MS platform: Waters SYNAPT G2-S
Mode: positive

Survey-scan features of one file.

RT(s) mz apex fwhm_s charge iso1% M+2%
24 198.1850 1.9e3 9 - - -
24 95.0855 1.8e3 10 - - -
24 409.1816 1.8e3 6 - - -
24 540.4599 1.8e3 10 - - -
24 175.1475 1.8e3 15 - - -
24 615.2966 1.7e3 8 - - -
24 643.4590 1.7e3 8 - - -
24 254.2471 1.6e3 10 - - -
24 775.4252 1.6e3 5 - - -
24 413.3761 1.6e3 10 - - -
24 445.3119 1.5e3 4 - - -
24 97.1012 1.5e3 12 - - -
24 247.2416 1.5e3 12 - - -
24 397.3458 1.4e3 5 - - -
24 689.4905 1.4e3 10 - - -
24 142.0973 1.3e3 13 - - -
24 319.2980 1.3e3 6 - - -
24 159.1166 1.3e3 11 - - -
24 889.6203 1.3e3 5 - - -
24 149.1321 1.2e3 6 - - -
24 283.0778 1.2e3 16 - - -
24 241.0679 1.1e3 16 - - -
25 625.4627 1.4e4 9 1 43 13
25 669.4889 1.1e4 9 1 55 -
25 581.4371 9.8e3 9 1 35 -
25 713.5152 8.5e3 6 - - -
25 607.3892 7.4e3 12 - - -
25 757.5411 5.6e3 7 1 56 -
25 299.2937 5.0e3 6 - - -
25 525.2863 4.1e3 8 - - -
25 271.2619 4.0e3 5 - - -
25 729.4888 3.8e3 8 1 43 -
25 801.5670 3.5e3 9 1 68 -
25 537.4103 2.8e3 9 1 45 -
25 282.2782 2.6e3 9 - - -
25 845.5933 2.4e3 6 - - -
25 817.5412 2.0e3 5 - - -
25 379.7029 2.0e3 4 - - -
25 679.4059 1.9e3 9 - - -
25 392.1552 1.9e3 10 - - -
